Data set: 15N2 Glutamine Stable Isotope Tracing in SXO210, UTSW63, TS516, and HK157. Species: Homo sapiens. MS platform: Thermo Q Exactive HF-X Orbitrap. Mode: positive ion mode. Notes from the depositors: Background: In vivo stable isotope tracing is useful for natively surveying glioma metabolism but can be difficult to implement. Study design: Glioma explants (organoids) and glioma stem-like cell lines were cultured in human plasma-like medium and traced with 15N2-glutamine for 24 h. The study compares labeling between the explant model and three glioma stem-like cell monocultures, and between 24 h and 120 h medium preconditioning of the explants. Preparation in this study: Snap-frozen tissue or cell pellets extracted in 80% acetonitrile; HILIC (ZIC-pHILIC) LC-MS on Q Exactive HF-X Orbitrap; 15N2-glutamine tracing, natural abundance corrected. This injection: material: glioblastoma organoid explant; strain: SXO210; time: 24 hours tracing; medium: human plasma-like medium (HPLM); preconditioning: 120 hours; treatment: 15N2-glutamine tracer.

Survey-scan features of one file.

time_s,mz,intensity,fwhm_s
612,104.071,2.1e6,29
615,613.158,1.9e6,12
616,114.066,2.4e6,6
621,122.081,2.4e7,17
622,95.060,4.2e6,5
623,110.071,1.7e6,17
624,122.081,2.5e7,16
629,83.060,3.1e6,21
630,150.113,6.0e6,82
630,95.060,4.7e6,9
630,88.076,2.5e6,43
630,144.982,2.2e6,42
630,112.087,2.2e6,18
631,137.071,6.9e6,6
633,118.086,9.7e6,13
637,315.080,9.3e6,9
637,308.090,2.2e6,13
638,122.081,1.2e7,7
639,293.098,1.9e7,6
640,137.071,2.2e7,6
645,150.113,6.6e6,9
646,118.086,1.2e7,13
646,83.060,2.9e6,20
646,138.074,2.4e6,17
646,112.087,2.0e6,23
649,137.071,4.5e7,12
653,137.071,3.9e7,10
654,122.081,1.8e7,7
659,122.081,2.0e7,10
661,122.081,1.5e7,5
662,83.060,2.5e6,20
662,88.076,2.4e6,5
663,118.086,1.0e7,8
667,122.081,2.1e7,8
667,95.060,4.7e6,13
667,88.076,2.5e6,12
672,122.081,2.0e7,8
672,133.097,2.6e6,5
674,137.071,2.3e7,14
676,122.081,2.1e7,7
677,95.060,4.6e6,10
677,133.097,3.6e6,16
677,116.071,2.7e6,21
681,122.081,2.2e7,8
682,137.071,1.6e7,14
682,150.113,6.0e6,13
682,112.087,2.4e6,40
685,118.086,1.1e7,25
685,88.076,2.6e6,17
686,122.081,2.4e7,16
687,118.086,9.6e6,6
694,156.077,4.1e6,24
694,88.076,2.5e6,6
696,150.113,5.6e6,15
697,122.081,2.2e7,7
698,118.086,1.0e7,8
699,88.076,2.5e6,5
701,122.081,2.3e7,6
702,95.060,4.6e6,14
704,83.060,2.4e6,6
705,122.081,2.4e7,3
705,118.086,1.1e7,3
705,156.077,4.0e6,10
705,88.076,2.6e6,8
708,122.081,2.3e7,5
709,122.081,2.4e7,13
709,118.086,1.0e7,17
709,150.113,5.9e6,25
709,112.087,2.2e6,7
709,104.071,1.9e6,73
715,156.077,3.3e6,28
717,118.086,9.4e6,5
720,122.081,2.2e7,6
724,122.081,2.5e7,7
724,88.076,2.5e6,20
726,95.060,4.9e6,21
728,83.060,2.2e6,25
734,122.081,2.5e7,13
735,95.060,4.6e6,5
735,88.076,2.5e6,13
736,83.060,2.3e6,13
741,147.113,4.5e6,18
745,95.060,4.1e6,3
749,122.081,2.6e7,15
750,88.076,2.5e6,9
752,118.086,1.2e7,5
752,150.113,6.4e6,17
754,122.081,2.3e7,5
754,118.086,1.0e7,5
760,118.086,1.2e7,7
761,122.081,2.4e7,9
762,118.086,1.2e7,5
762,95.060,5.1e6,9
762,83.060,2.1e6,20
764,175.119,4.7e7,25
767,88.076,2.3e6,7
775,88.076,2.4e6,7
779,322.077,5.9e6,10
780,344.058,2.7e6,10
782,122.081,2.6e7,8
782,118.086,1.0e7,10
782,83.060,2.1e6,25
787,122.081,2.3e7,5
792,122.081,3.0e7,22
792,118.086,1.2e7,7
792,112.087,3.5e6,44
792,104.071,2.2e6,73
792,156.077,1.8e6,36
796,95.060,5.6e6,14
797,88.076,2.5e6,8
802,118.086,8.3e6,9
807,83.060,1.9e6,10
810,122.081,2.2e7,7
812,95.060,5.0e6,12
814,95.060,5.1e6,10
814,186.034,3.3e6,45
822,118.086,8.6e6,7
825,122.081,3.2e7,7
825,118.086,1.4e7,8
825,150.113,8.0e6,18
825,95.060,6.7e6,7
825,112.087,3.6e6,28
825,104.071,2.4e6,25
825,83.060,1.9e6,22
830,122.081,2.5e7,5
830,95.060,5.3e6,8
833,122.081,2.7e7,9
834,186.034,3.5e6,18
834,104.071,1.7e6,14
836,83.060,1.7e6,12
841,88.076,2.6e6,47
850,186.034,4.2e6,18
851,122.081,2.0e7,5
851,118.086,8.5e6,6
851,462.145,2.4e6,263
852,445.119,2.1e6,188
854,83.060,1.7e6,12
855,118.086,1.2e7,6
855,95.060,5.8e6,6
856,122.081,2.8e7,8
856,150.113,7.0e6,23
856,112.087,3.1e6,8
856,88.076,2.6e6,12
856,104.071,1.9e6,16
857,95.061,5.9e6,6
859,118.086,1.2e7,10
861,122.081,2.4e7,7
865,95.060,4.5e6,5
865,88.076,2.5e6,12
866,118.086,1.0e7,6
867,186.034,4.7e6,16
